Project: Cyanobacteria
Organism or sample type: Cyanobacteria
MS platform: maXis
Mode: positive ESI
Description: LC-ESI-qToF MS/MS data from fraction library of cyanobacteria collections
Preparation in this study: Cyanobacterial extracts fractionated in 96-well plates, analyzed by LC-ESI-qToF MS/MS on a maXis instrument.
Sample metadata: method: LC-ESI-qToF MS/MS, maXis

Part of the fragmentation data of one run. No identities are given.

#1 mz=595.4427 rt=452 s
317.178:100 318.179:23 335.189:20 336.192:6

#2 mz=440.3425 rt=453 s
317.177:100 318.179:40 185.079:37 198.089:36 269.174:34 279.233:24 422.298:20 284.161:20 186.080:17 335.187:15 310.176:13 226.129:12 298.175:12 361.232:12 413.247:12 301.161:11 171.062:10 280.239:10 319.176:9 261.220:9 245.106:9 287.169:9 296.910:9 341.144:9 268.166:8 300.150:8 431.328:8 438.294:8 218.085:8 242.114:8 167.034:7 217.072:7 237.169:7 318.287:7 199.173:7 224.098:7

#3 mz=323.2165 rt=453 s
293.116:100 321.238:71 321.168:62 149.097:41 305.198:40 124.118:38 220.209:38 321.201:38 320.265:37 206.169:35 247.201:34 121.099:34 278.198:32 241.149:31 275.202:31 149.129:30 145.050:30 304.225:30 283.180:29 235.120:28 320.229:28 129.070:27 265.120:27 277.213:22

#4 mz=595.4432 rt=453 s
317.177:100 318.182:18 335.189:16 319.179:8 336.190:5

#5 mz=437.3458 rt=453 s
317.178:100 335.188:28 279.228:24 318.180:24 185.078:19 422.301:15 336.191:13 310.173:12 323.188:10 224.173:9 319.182:9 321.172:8 280.237:8 209.087:7 151.143:7 281.231:6 435.264:6 198.088:6 201.170:6 159.075:6 316.986:6 403.248:6 197.150:6 333.176:5 212.096:5 329.191:5 355.146:5 254.149:5 245.112:5 228.093:5 244.212:5 299.192:5 301.178:5 309.668:5 109.103:5 332.196:5

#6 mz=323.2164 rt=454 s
131.085:100 321.169:63 244.235:51 163.142:50 107.081:48 320.262:41 121.096:40 262.225:40 139.037:38 283.140:38 289.133:38 164.148:37 117.066:35 280.227:35

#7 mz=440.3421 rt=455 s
310.176:100 317.177:30 311.181:25 318.184:11 422.298:11 438.293:9 329.181:7 137.133:6 365.283:6 335.190:6 279.231:6 312.189:6 309.173:5 189.160:5 298.169:5 284.169:4 121.069:4 357.818:4 107.081:4

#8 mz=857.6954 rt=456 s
440.313:100 310.179:90 441.316:28 311.181:26 422.303:8 442.322:5 198.086:4

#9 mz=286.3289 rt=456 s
207.076:100 267.160:98 268.287:98 201.004:92 230.212:92 171.090:88 249.136:86 284.296:82 230.043:72 147.083:60

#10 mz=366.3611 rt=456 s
224.198:100 348.320:57 240.195:53 317.171:52 223.188:51 242.210:49 119.062:42 137.098:41 93.860:36 156.137:36 212.241:36 244.226:36 111.116:35 131.086:35 318.182:35 171.043:34 254.201:34 289.143:34 350.764:34 163.109:33 226.212:33 306.072:33 92.058:32 121.100:32 136.124:32 181.050:32 184.173:32 285.137:31 291.119:31 100.996:29 158.927:29 327.170:29 154.119:28 202.083:28 212.201:28 181.158:27

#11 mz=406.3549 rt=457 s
235.188:100 388.314:91 264.191:65 234.179:58 194.117:57 317.175:52 236.192:41 252.190:41 318.179:38 250.178:37 179.126:33 389.318:29 108.041:29 207.098:28 164.100:25 404.233:25 335.188:25 323.204:25 361.338:25 166.081:24 192.132:24 267.177:23 151.095:21 122.100:20 363.188:20 183.089:19 390.319:19 105.076:17 149.029:17 238.176:17 273.711:17 137.130:17 286.323:17 308.143:17 403.853:17 278.206:17

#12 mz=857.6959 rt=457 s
440.311:100 310.176:92 441.315:35 311.181:16 442.316:5 185.077:5 422.302:4 312.193:4

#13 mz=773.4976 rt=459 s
573.301:100 405.221:58 440.310:55 574.304:52 477.242:52 771.427:42 771.470:41 545.381:36 349.192:34 532.298:32 317.184:31 406.226:25 423.306:24 740.425:24 770.466:24 422.302:22 739.441:22 350.199:21 615.361:21 475.279:20 667.330:19 441.317:18 525.058:18 562.311:18 406.341:17 627.455:17 628.361:17 147.087:16 213.067:16 225.073:16 607.293:15 741.433:15 289.172:15 478.253:15 533.279:15 685.354:15

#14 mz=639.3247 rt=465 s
579.257:100 580.260:55 637.301:36 551.225:19 277.173:17 479.186:16 594.248:16 505.222:15 493.229:13 290.169:12 577.274:12 578.285:11 594.298:11 507.240:11 581.267:11 337.187:11 151.084:10 216.125:10 492.205:10 130.882:10 385.262:10 513.228:10 452.201:10 363.183:9 469.207:9 478.240:9 533.364:9 412.159:9 432.196:9 475.210:9 486.900:9 351.173:9 510.288:9 536.264:8 567.210:8 233.119:8

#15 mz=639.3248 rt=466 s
579.255:100 637.300:44 580.258:32 492.217:17 479.207:16 505.223:16 581.273:15 478.197:15 551.216:15 480.209:13 583.260:12 611.250:12 607.269:12 552.238:11 612.265:11 536.258:11 586.337:10 226.945:10 491.201:10 333.203:10 538.214:10 535.259:9 593.230:9 219.123:9 201.118:9 453.300:9 465.196:9 636.318:9 493.203:8 449.153:8 313.659:8 506.218:8 474.241:8 359.701:8 622.453:7 637.398:7

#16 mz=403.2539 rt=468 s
401.322:100 276.190:89 105.066:85 355.854:70 257.045:64 401.198:63 109.098:62 228.144:62 344.192:61 189.080:55 308.199:55 366.334:55 339.229:53 383.330:53 289.118:51 400.373:51 276.149:50 333.110:50 401.285:48 401.385:48 336.664:47 387.206:47 123.092:46 173.013:46 108.014:44 247.135:44 371.154:44 129.987:43 137.128:43 178.113:43 197.016:43 318.171:43 374.225:43 157.120:42 320.239:42 138.090:41

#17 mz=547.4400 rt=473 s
293.176:100 311.186:49 545.355:16 312.192:16 299.198:12 545.397:12 329.199:11 294.179:11 295.177:10 358.695:9 310.201:8 135.117:7 246.179:7 352.207:7 137.056:7 237.218:7 318.166:7 486.307:7 278.248:7 167.034:7 215.087:7 189.124:6 478.186:6 203.105:6 408.852:6 236.122:6 464.309:6 481.277:6 153.016:6 371.277:6 389.178:6 217.080:6 313.216:6 320.236:6 421.329:6 163.109:6

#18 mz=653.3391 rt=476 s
349.206:100 476.212:25 635.278:20 651.322:18 350.215:18 608.287:16 477.215:13 519.237:13 611.381:12 636.281:11 457.195:11 311.204:11 288.127:11 651.269:10 367.184:10 519.836:10 271.050:9 550.227:9 176.150:9 317.123:9 329.244:9 274.057:8 417.193:8 607.295:8 323.188:8 461.180:8 515.340:8 619.285:8 181.100:8 272.166:8 322.087:8 487.222:8 509.240:8 140.050:8 637.293:8 295.126:8

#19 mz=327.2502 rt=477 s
161.131:100 133.100:82 173.128:63 308.677:63 283.206:62 119.080:61 109.100:55 251.180:53 325.274:53 143.083:53 145.100:49 207.136:49 311.234:47 245.155:46 259.167:46 199.155:43 308.262:39 153.031:39 193.118:39 131.083:35 182.120:35 265.194:35 135.120:34 153.086:34 215.175:34 169.098:33 263.276:33 285.149:33 159.114:33 173.154:33 184.024:33 213.160:33 155.066:32 198.149:32 215.105:32 255.245:32

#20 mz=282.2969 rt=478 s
247.240:100 265.258:65 184.172:59 197.248:51 149.136:48 277.179:46 156.134:45 111.974:43 226.222:43 220.025:43 109.101:41 167.137:40 179.153:40 114.091:39 189.167:39 191.181:38 135.122:37 107.964:36 142.121:35 146.099:35 248.238:35 121.097:34 162.971:34 208.016:34 224.915:34 128.106:32 129.069:32 198.132:32 223.098:30 266.250:29 267.203:25

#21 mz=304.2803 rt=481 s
163.149:100 177.168:67 302.150:58 285.219:56 53.994:54 247.120:53 237.065:52 151.151:49 123.041:48 208.763:48 232.910:48 259.203:48 135.110:47 173.095:47 95.086:46 141.067:45 227.175:45 251.116:44 109.099:42 179.100:42 229.138:42 249.120:42 300.905:42 169.093:41 203.117:41 267.117:41 175.156:40 302.125:40 205.167:39 221.143:39 147.109:38 209.042:38 235.123:38 243.902:38 110.103:37 164.150:37

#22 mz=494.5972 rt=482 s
215.007:100 270.321:100 191.108:96 235.093:96 181.130:89 231.118:89 288.911:87 193.125:85 277.174:83 226.950:82 350.883:82 492.803:82 248.213:80 289.922:80 368.223:80 103.036:78 109.099:78 193.155:78 448.746:78 246.157:76 405.255:76 319.219:74 414.333:74 249.133:72 352.694:72 415.127:72 249.032:70 271.330:70 478.348:69 237.081:67 356.912:67 296.140:65 417.149:65 479.404:65 491.278:52

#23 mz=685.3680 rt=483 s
561.252:100 683.438:98 621.268:83 639.277:63 622.272:57 285.153:49 617.411:36 123.118:34 187.156:34 394.241:33 682.424:33 63.004:32 477.104:32 522.250:32 109.103:31 667.314:31 562.255:30 178.050:30 629.243:30 337.180:29 352.126:29 525.273:29 589.233:29 173.092:28 229.159:28 288.922:28 309.126:28 320.219:28 263.173:28 353.228:28 407.165:28 581.314:28 351.213:27 390.248:27 598.299:27 665.492:27

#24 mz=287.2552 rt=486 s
269.223:100 131.083:43 185.128:42 161.092:38 145.098:30 105.066:28 270.228:24 175.110:20 171.114:20 243.212:18 285.332:17 203.174:15 201.159:15 248.138:14 117.068:13 243.165:13 113.057:13 119.081:13 193.844:13 203.151:13 183.034:13 137.098:12 130.832:12 132.083:12 271.251:12 97.064:12 147.140:11 166.166:11 241.192:11 285.253:11 173.129:11 176.113:11 191.177:11 236.774:11 105.910:11 128.072:11

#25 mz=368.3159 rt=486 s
343.195:100 103.056:78 137.061:76 192.000:62 321.164:58 174.990:56 212.057:56 352.222:56 241.192:55 211.056:54 213.079:54 227.087:53 162.091:52 166.161:51 190.987:51 213.029:51 278.736:51 305.247:51 329.220:51 344.193:51 131.062:49 140.975:49 159.004:49 324.327:49 173.000:47 107.081:46 188.011:45 191.056:45 197.024:45 207.133:45 291.197:45 340.136:45 190.234:44 216.995:44 366.136:44 237.028:42

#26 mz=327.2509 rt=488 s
286.306:100 289.186:73 199.137:63 305.246:62 166.168:60 233.089:58 107.085:57 110.978:56 205.053:56 244.085:56 164.112:54 287.307:54 137.054:52 179.076:52 229.158:52 325.258:52 115.972:51 307.254:51 325.229:51 175.027:49 325.174:48 189.072:47 261.117:47 200.149:46 324.040:46 197.078:43 282.286:43 175.137:41

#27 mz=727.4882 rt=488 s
639.350:100 640.351:63 557.304:56 343.190:40 421.206:40 558.312:38 391.207:34 709.428:30 463.230:28 344.200:27 599.333:26 335.179:24 598.345:23 597.335:23 247.128:19 323.181:19 710.429:19 407.198:18 517.274:16 422.209:16 477.236:16 641.340:16 464.228:15 267.110:14 336.184:14 557.981:14 725.410:14 711.441:13 575.327:13 255.099:12 415.247:12 150.033:12 406.213:12 408.213:12 510.292:12 611.374:12

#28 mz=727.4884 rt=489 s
421.205:100 639.347:82 640.349:71 343.191:57 599.316:51 558.311:47 557.304:38 422.207:31 709.429:27 344.194:27 335.181:26 275.165:21 597.338:20 423.203:20 725.424:20 711.437:18 600.315:18 641.368:16 351.211:16 463.231:16 587.352:16 391.210:15 407.205:12 559.318:11 295.158:11 361.204:11 627.348:11 575.314:11 615.345:11 135.117:11 453.171:11 282.142:10 286.209:10 212.060:10 598.334:10 609.350:10

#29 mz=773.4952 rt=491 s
771.477:100 343.193:51 771.404:51 587.314:51 226.955:49 740.433:49 349.199:45 421.289:45 571.316:44 762.427:43 524.248:42 309.070:41 561.296:41 166.127:38 589.317:37 738.482:37 573.309:37 355.060:36 481.252:35 623.266:35 201.125:34 306.113:34 445.064:33 477.238:33 493.250:33 618.361:33 731.128:33 248.100:32 398.151:32 418.219:32 261.232:31 262.150:31 311.261:31 351.166:31 527.110:31 600.389:31

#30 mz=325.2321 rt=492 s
323.215:100 286.306:62 148.120:56 208.105:43 133.085:41 251.125:41 263.182:36 318.217:36 107.110:35 257.138:35 263.234:35 268.266:33 257.103:33 313.121:33 140.111:32 140.149:32 187.006:32 213.157:32 253.050:32 285.275:32 115.960:31 212.168:31 222.222:31 227.736:31 240.927:30 157.165:29 158.992:29 219.053:29 123.112:29
